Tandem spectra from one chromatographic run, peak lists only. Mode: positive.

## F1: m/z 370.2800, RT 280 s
m/z = 81.0702 relInt = 49
m/z = 93.0692 relInt = 81
m/z = 95.0857 relInt = 37
m/z = 105.0718 relInt = 100
m/z = 107.0854 relInt = 75
m/z = 108.0820 relInt = 62
m/z = 109.0667 relInt = 38
m/z = 119.0843 relInt = 98
m/z = 124.0737 relInt = 52
m/z = 125.0889 relInt = 40
m/z = 133.0999 relInt = 47
m/z = 134.1080 relInt = 41
m/z = 135.0812 relInt = 57
m/z = 135.1154 relInt = 57
m/z = 145.1012 relInt = 38
m/z = 147.1145 relInt = 45
m/z = 148.1118 relInt = 56
m/z = 153.0897 relInt = 49
m/z = 157.1023 relInt = 96
m/z = 159.1190 relInt = 34
m/z = 162.1274 relInt = 28
m/z = 171.1160 relInt = 46
m/z = 174.1263 relInt = 33
m/z = 175.1480 relInt = 89
m/z = 176.1509 relInt = 30
m/z = 195.1136 relInt = 32
m/z = 197.1283 relInt = 29
m/z = 199.1489 relInt = 99
m/z = 211.1474 relInt = 66
m/z = 213.1659 relInt = 33
m/z = 217.1510 relInt = 30
m/z = 235.1699 relInt = 94
m/z = 236.1792 relInt = 30
m/z = 261.1849 relInt = 51
m/z = 313.2196 relInt = 36
m/z = 334.2363 relInt = 34

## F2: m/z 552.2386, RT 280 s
m/z = 107.0864 relInt = 7
m/z = 119.0866 relInt = 7
m/z = 121.1020 relInt = 8
m/z = 135.1145 relInt = 7
m/z = 154.9324 relInt = 8
m/z = 159.1151 relInt = 7
m/z = 161.1406 relInt = 6
m/z = 189.1677 relInt = 8
m/z = 215.1811 relInt = 10
m/z = 229.1958 relInt = 7
m/z = 337.1802 relInt = 12
m/z = 357.2810 relInt = 7
m/z = 393.2144 relInt = 6
m/z = 395.2280 relInt = 64
m/z = 396.2264 relInt = 10
m/z = 411.2242 relInt = 7
m/z = 411.9169 relInt = 5
m/z = 413.2361 relInt = 100
m/z = 414.2439 relInt = 28
m/z = 415.2532 relInt = 6
m/z = 417.1157 relInt = 6
m/z = 431.2481 relInt = 48
m/z = 432.2417 relInt = 10
m/z = 447.2407 relInt = 7
m/z = 449.2483 relInt = 10
m/z = 483.2610 relInt = 9
m/z = 493.1930 relInt = 37
m/z = 494.1873 relInt = 5
m/z = 495.1878 relInt = 7
m/z = 511.2076 relInt = 29
m/z = 512.2020 relInt = 19
m/z = 513.2095 relInt = 12
m/z = 529.2157 relInt = 6
m/z = 530.2021 relInt = 5
m/z = 549.3398 relInt = 12
m/z = 549.3782 relInt = 9

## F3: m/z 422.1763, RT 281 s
m/z = 93.0692 relInt = 14
m/z = 95.0855 relInt = 13
m/z = 105.0704 relInt = 18
m/z = 107.0855 relInt = 31
m/z = 109.1020 relInt = 24
m/z = 119.0839 relInt = 16
m/z = 121.1012 relInt = 69
m/z = 133.1015 relInt = 56
m/z = 135.1162 relInt = 24
m/z = 147.1158 relInt = 27
m/z = 149.1312 relInt = 24
m/z = 158.9970 relInt = 46
m/z = 161.1309 relInt = 23
m/z = 173.1306 relInt = 19
m/z = 200.0446 relInt = 31
m/z = 213.0064 relInt = 26
m/z = 213.1614 relInt = 15
m/z = 219.0184 relInt = 72
m/z = 231.0163 relInt = 17
m/z = 243.0174 relInt = 47
m/z = 255.2128 relInt = 65
m/z = 261.0270 relInt = 95
m/z = 262.0326 relInt = 17
m/z = 263.0600 relInt = 68
m/z = 272.0659 relInt = 54
m/z = 273.0295 relInt = 25
m/z = 273.0763 relInt = 13
m/z = 279.0388 relInt = 100
m/z = 301.2157 relInt = 17
m/z = 303.0386 relInt = 56
m/z = 321.0511 relInt = 34
m/z = 333.0509 relInt = 13
m/z = 341.1433 relInt = 17
m/z = 350.1508 relInt = 17
m/z = 363.0599 relInt = 25
m/z = 381.0686 relInt = 24

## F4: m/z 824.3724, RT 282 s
m/z = 85.0287 relInt = 14
m/z = 97.0254 relInt = 4
m/z = 127.0383 relInt = 16
m/z = 145.0494 relInt = 40
m/z = 163.0599 relInt = 57
m/z = 289.0884 relInt = 5
m/z = 319.2268 relInt = 35
m/z = 320.2259 relInt = 5
m/z = 325.1118 relInt = 100
m/z = 326.1187 relInt = 14
m/z = 337.2348 relInt = 3
m/z = 349.0668 relInt = 4
m/z = 369.0808 relInt = 9
m/z = 422.1687 relInt = 7
m/z = 422.6786 relInt = 6
m/z = 481.2869 relInt = 7
m/z = 487.1632 relInt = 7
m/z = 503.1924 relInt = 4
m/z = 506.1329 relInt = 4
m/z = 509.1453 relInt = 5
m/z = 531.1296 relInt = 3
m/z = 584.2181 relInt = 8
m/z = 584.7200 relInt = 7
m/z = 585.2286 relInt = 3
m/z = 665.2486 relInt = 26
m/z = 665.7505 relInt = 17
m/z = 666.2596 relInt = 4
m/z = 666.7571 relInt = 4
m/z = 667.2469 relInt = 3
m/z = 681.2756 relInt = 6
m/z = 743.8422 relInt = 4
m/z = 819.0555 relInt = 3
m/z = 822.4242 relInt = 3

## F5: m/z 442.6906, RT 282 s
m/z = 95.0845 relInt = 2
m/z = 107.0854 relInt = 2
m/z = 109.1015 relInt = 2
m/z = 119.0854 relInt = 2
m/z = 121.1007 relInt = 6
m/z = 133.1016 relInt = 3
m/z = 135.1159 relInt = 2
m/z = 147.1162 relInt = 4
m/z = 149.1325 relInt = 2
m/z = 158.9960 relInt = 2
m/z = 191.0387 relInt = 3
m/z = 193.1214 relInt = 2
m/z = 200.0434 relInt = 2
m/z = 219.0176 relInt = 5
m/z = 231.0163 relInt = 2
m/z = 243.0177 relInt = 4
m/z = 255.2098 relInt = 4
m/z = 261.0290 relInt = 7
m/z = 263.0588 relInt = 6
m/z = 272.0649 relInt = 8
m/z = 273.0286 relInt = 2
m/z = 279.0377 relInt = 6
m/z = 301.2175 relInt = 2
m/z = 303.0385 relInt = 4
m/z = 321.0489 relInt = 3
m/z = 341.1456 relInt = 2
m/z = 350.1479 relInt = 3
m/z = 363.0591 relInt = 3
m/z = 422.1693 relInt = 100
m/z = 422.6708 relInt = 44
m/z = 423.0801 relInt = 2
m/z = 423.1728 relInt = 13
m/z = 423.6708 relInt = 2
m/z = 424.1688 relInt = 2
m/z = 431.1756 relInt = 8
m/z = 431.6762 relInt = 4

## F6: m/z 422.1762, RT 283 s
m/z = 105.0688 relInt = 22
m/z = 109.1003 relInt = 31
m/z = 121.1014 relInt = 70
m/z = 123.1170 relInt = 25
m/z = 133.1017 relInt = 30
m/z = 147.1146 relInt = 24
m/z = 149.1340 relInt = 28
m/z = 158.9961 relInt = 46
m/z = 159.1174 relInt = 19
m/z = 173.1335 relInt = 15
m/z = 185.1336 relInt = 19
m/z = 191.0361 relInt = 17
m/z = 193.1242 relInt = 14
m/z = 194.9954 relInt = 18
m/z = 200.0419 relInt = 16
m/z = 201.0124 relInt = 15
m/z = 213.0100 relInt = 23
m/z = 213.1621 relInt = 18
m/z = 219.0165 relInt = 41
m/z = 225.0103 relInt = 15
m/z = 231.0188 relInt = 36
m/z = 243.0185 relInt = 37
m/z = 255.2085 relInt = 42
m/z = 261.0265 relInt = 73
m/z = 263.0586 relInt = 89
m/z = 272.0669 relInt = 76
m/z = 273.0260 relInt = 24
m/z = 279.0397 relInt = 100
m/z = 291.0387 relInt = 27
m/z = 301.2146 relInt = 22
m/z = 303.0424 relInt = 33
m/z = 315.0416 relInt = 18
m/z = 321.0489 relInt = 29
m/z = 333.0504 relInt = 21
m/z = 343.1898 relInt = 30
m/z = 363.0593 relInt = 41

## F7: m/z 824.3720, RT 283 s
m/z = 85.0283 relInt = 12
m/z = 127.0381 relInt = 11
m/z = 145.0490 relInt = 49
m/z = 163.0594 relInt = 65
m/z = 301.2203 relInt = 5
m/z = 319.2279 relInt = 41
m/z = 320.2233 relInt = 6
m/z = 325.0680 relInt = 6
m/z = 325.1139 relInt = 100
m/z = 326.1147 relInt = 22
m/z = 327.1179 relInt = 6
m/z = 337.2341 relInt = 6
m/z = 422.1635 relInt = 6
m/z = 423.1489 relInt = 9
m/z = 481.2769 relInt = 5
m/z = 487.1691 relInt = 7
m/z = 665.2375 relInt = 10
m/z = 665.7456 relInt = 9
m/z = 821.4801 relInt = 6
m/z = 822.4531 relInt = 7

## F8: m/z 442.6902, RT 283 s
m/z = 109.1020 relInt = 2
m/z = 119.0866 relInt = 2
m/z = 121.1014 relInt = 4
m/z = 133.1013 relInt = 3
m/z = 135.1164 relInt = 2
m/z = 147.1158 relInt = 5
m/z = 149.1327 relInt = 2
m/z = 158.9974 relInt = 2
m/z = 159.1149 relInt = 2
m/z = 191.0391 relInt = 3
m/z = 200.0450 relInt = 3
m/z = 219.0174 relInt = 4
m/z = 243.0182 relInt = 4
m/z = 255.2108 relInt = 5
m/z = 261.0266 relInt = 5
m/z = 263.0595 relInt = 5
m/z = 272.0642 relInt = 6
m/z = 273.0283 relInt = 3
m/z = 279.0382 relInt = 7
m/z = 291.0377 relInt = 2
m/z = 301.2173 relInt = 3
m/z = 303.0393 relInt = 3
m/z = 321.0478 relInt = 3
m/z = 333.0502 relInt = 2
m/z = 350.1472 relInt = 2
m/z = 363.0598 relInt = 5
m/z = 363.1516 relInt = 3
m/z = 381.0676 relInt = 2
m/z = 422.1693 relInt = 100
m/z = 422.6706 relInt = 46
m/z = 423.0773 relInt = 2
m/z = 423.1724 relInt = 16
m/z = 423.6762 relInt = 2
m/z = 424.1681 relInt = 4
m/z = 431.1738 relInt = 6
m/z = 431.6768 relInt = 4

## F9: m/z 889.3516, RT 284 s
m/z = 85.0281 relInt = 2
m/z = 145.0497 relInt = 3
m/z = 155.0691 relInt = 3
m/z = 301.0638 relInt = 2
m/z = 349.0740 relInt = 3
m/z = 403.2597 relInt = 2
m/z = 405.2620 relInt = 5
m/z = 665.3157 relInt = 2
m/z = 681.2904 relInt = 2
m/z = 699.2774 relInt = 2
m/z = 824.8660 relInt = 2
m/z = 827.3716 relInt = 9
m/z = 828.3672 relInt = 3
m/z = 843.3311 relInt = 100
m/z = 843.8607 relInt = 3
m/z = 844.3347 relInt = 43
m/z = 845.3411 relInt = 12
m/z = 849.3441 relInt = 8
m/z = 850.3566 relInt = 2
m/z = 887.3132 relInt = 3

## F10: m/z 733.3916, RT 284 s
m/z = 300.1229 relInt = 24
m/z = 301.1263 relInt = 5
m/z = 318.1329 relInt = 100
m/z = 319.1363 relInt = 14
m/z = 320.1407 relInt = 6
m/z = 343.1675 relInt = 14
m/z = 344.1765 relInt = 4
m/z = 422.1707 relInt = 8
m/z = 422.6682 relInt = 9
m/z = 423.1696 relInt = 3
m/z = 425.2066 relInt = 8
m/z = 431.1728 relInt = 4
m/z = 443.2191 relInt = 32
m/z = 444.2247 relInt = 9
m/z = 445.2204 relInt = 7
m/z = 465.1955 relInt = 12
m/z = 466.2097 relInt = 5
m/z = 483.2209 relInt = 4
m/z = 590.2982 relInt = 11
m/z = 591.3234 relInt = 18
m/z = 592.3167 relInt = 7
m/z = 607.2887 relInt = 3
m/z = 608.2894 relInt = 3
m/z = 609.2964 relInt = 7
m/z = 622.0256 relInt = 6
m/z = 656.9438 relInt = 3

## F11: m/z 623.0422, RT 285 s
m/z = 331.9532 relInt = 7
m/z = 351.9612 relInt = 9
m/z = 353.9541 relInt = 5
m/z = 393.9716 relInt = 18
m/z = 395.9667 relInt = 5
m/z = 413.9769 relInt = 13
m/z = 415.9731 relInt = 10
m/z = 455.9896 relInt = 12
m/z = 457.9837 relInt = 10
m/z = 475.9922 relInt = 22
m/z = 477.9883 relInt = 43
m/z = 478.9833 relInt = 5
m/z = 540.0060 relInt = 100
m/z = 541.0079 relInt = 12
m/z = 558.0168 relInt = 35

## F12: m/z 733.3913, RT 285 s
m/z = 173.0800 relInt = 2
m/z = 291.1671 relInt = 2
m/z = 300.1234 relInt = 78
m/z = 301.1264 relInt = 21
m/z = 302.1352 relInt = 4
m/z = 306.1322 relInt = 2
m/z = 318.1339 relInt = 100
m/z = 319.1350 relInt = 19
m/z = 320.1440 relInt = 12
m/z = 343.1610 relInt = 2
m/z = 422.1724 relInt = 4
m/z = 425.2057 relInt = 5
m/z = 443.2187 relInt = 32
m/z = 444.2154 relInt = 15
m/z = 445.2217 relInt = 2
m/z = 453.1996 relInt = 5
m/z = 454.2076 relInt = 2
m/z = 465.2046 relInt = 33
m/z = 466.2071 relInt = 10
m/z = 467.2395 relInt = 3
m/z = 481.2069 relInt = 2
m/z = 483.2053 relInt = 2
m/z = 572.2767 relInt = 3
m/z = 588.2794 relInt = 2
m/z = 589.2742 relInt = 2
m/z = 590.2863 relInt = 37
m/z = 591.2902 relInt = 16
m/z = 592.2955 relInt = 8
m/z = 606.2867 relInt = 4
m/z = 607.2759 relInt = 2
m/z = 608.2985 relInt = 5
m/z = 620.9891 relInt = 2
m/z = 630.9052 relInt = 2
m/z = 644.0085 relInt = 4
m/z = 716.3874 relInt = 3

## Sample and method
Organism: Homo sapiens
Acquired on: maXis
Preparation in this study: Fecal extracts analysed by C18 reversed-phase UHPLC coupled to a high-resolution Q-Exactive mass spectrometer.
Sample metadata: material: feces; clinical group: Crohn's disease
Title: IBD Severity Part 2 Human Samples
